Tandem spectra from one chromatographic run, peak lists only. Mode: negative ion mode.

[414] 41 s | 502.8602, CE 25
m/z: 174.9561 Int.: 51
m/z: 214.0613 Int.: 23
m/z: 263.0353 Int.: 6
m/z: 288.9379 Int.: 11
m/z: 301.9427 Int.: 11
m/z: 304.9154 Int.: 100
m/z: 329.9820 Int.: 7
m/z: 419.0860 Int.: 6
m/z: 434.8729 Int.: 8
m/z: 434.9692 Int.: 9

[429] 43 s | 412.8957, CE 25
m/z: 176.5449 Int.: 34
m/z: 183.3148 Int.: 29
m/z: 195.4041 Int.: 34
m/z: 208.9137 Int.: 39
m/z: 276.9183 Int.: 100
m/z: 368.9933 Int.: 56

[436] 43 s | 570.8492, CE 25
m/z: 174.9565 Int.: 37
m/z: 215.9472 Int.: 11
m/z: 296.1083 Int.: 6
m/z: 304.9150 Int.: 100
m/z: 434.8714 Int.: 32

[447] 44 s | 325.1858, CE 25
m/z: 108.9234 Int.: 8
m/z: 126.9048 Int.: 10
m/z: 144.9433 Int.: 10
m/z: 146.9605 Int.: 12
m/z: 174.9565 Int.: 30
m/z: 188.8644 Int.: 7
m/z: 188.9328 Int.: 8
m/z: 188.9507 Int.: 6
m/z: 189.0086 Int.: 39
m/z: 256.8627 Int.: 7
m/z: 325.1847 Int.: 100

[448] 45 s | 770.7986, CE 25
m/z: 77.6370 Int.: 39
m/z: 86.7681 Int.: 35
m/z: 99.7501 Int.: 38
m/z: 102.9557 Int.: 39
m/z: 111.6176 Int.: 41
m/z: 112.9849 Int.: 100
m/z: 139.0151 Int.: 37
m/z: 201.4054 Int.: 37

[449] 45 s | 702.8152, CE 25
m/z: 79.9176 Int.: 29
m/z: 112.9847 Int.: 100
m/z: 126.8402 Int.: 35
m/z: 154.8941 Int.: 31
m/z: 169.1569 Int.: 32
m/z: 202.9235 Int.: 29
m/z: 212.0781 Int.: 34
m/z: 278.9153 Int.: 76
m/z: 294.8875 Int.: 55
m/z: 304.9142 Int.: 76
m/z: 481.7556 Int.: 31

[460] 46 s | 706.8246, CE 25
m/z: 87.8820 Int.: 82
m/z: 110.9167 Int.: 89
m/z: 132.8489 Int.: 83
m/z: 197.8337 Int.: 93
m/z: 295.8028 Int.: 100
m/z: 308.9578 Int.: 89
m/z: 380.7070 Int.: 100
m/z: 405.2822 Int.: 98

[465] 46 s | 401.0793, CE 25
m/z: 217.9805 Int.: 3
m/z: 287.1198 Int.: 4
m/z: 313.0997 Int.: 44
m/z: 331.1102 Int.: 100
m/z: 357.0897 Int.: 73
m/z: 371.9276 Int.: 3
m/z: 401.0792 Int.: 3

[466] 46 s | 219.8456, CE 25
m/z: 129.8667 Int.: 1
m/z: 160.8419 Int.: 22
m/z: 161.8572 Int.: 1
m/z: 201.8350 Int.: 1
m/z: 219.8458 Int.: 100

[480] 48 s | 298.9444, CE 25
m/z: 143.1410 Int.: 25
m/z: 183.2054 Int.: 21
m/z: 184.9511 Int.: 76
m/z: 216.8915 Int.: 36
m/z: 252.9387 Int.: 100
m/z: 280.3089 Int.: 23
m/z: 287.2881 Int.: 22
m/z: 298.9436 Int.: 29

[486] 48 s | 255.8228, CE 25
m/z: 88.0397 Int.: 3
m/z: 88.8650 Int.: 2
m/z: 89.0236 Int.: 9
m/z: 100.0397 Int.: 12
m/z: 101.0236 Int.: 30
m/z: 119.0343 Int.: 81
m/z: 142.0506 Int.: 6
m/z: 160.0618 Int.: 3
m/z: 177.1191 Int.: 2
m/z: 180.0665 Int.: 2
m/z: 210.7518 Int.: 2
m/z: 217.0020 Int.: 2
m/z: 218.1028 Int.: 8
m/z: 219.8459 Int.: 100
m/z: 220.0637 Int.: 2
m/z: 220.0837 Int.: 12
m/z: 255.8223 Int.: 7

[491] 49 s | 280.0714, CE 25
m/z: 92.9274 Int.: 37
m/z: 94.9245 Int.: 17
m/z: 112.9849 Int.: 14
m/z: 174.2154 Int.: 11
m/z: 180.0674 Int.: 13
m/z: 185.8310 Int.: 12
m/z: 197.0955 Int.: 11
m/z: 212.8393 Int.: 14
m/z: 222.0781 Int.: 100
m/z: 244.0663 Int.: 12

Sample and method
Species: Homo sapiens
MS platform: ABI Sciex 6600 TripleTOF
Study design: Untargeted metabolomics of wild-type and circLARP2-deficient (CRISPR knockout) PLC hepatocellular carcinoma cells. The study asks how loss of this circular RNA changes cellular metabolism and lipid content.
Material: Cultured cells
Genotype: circLARP2 knockout
Strain: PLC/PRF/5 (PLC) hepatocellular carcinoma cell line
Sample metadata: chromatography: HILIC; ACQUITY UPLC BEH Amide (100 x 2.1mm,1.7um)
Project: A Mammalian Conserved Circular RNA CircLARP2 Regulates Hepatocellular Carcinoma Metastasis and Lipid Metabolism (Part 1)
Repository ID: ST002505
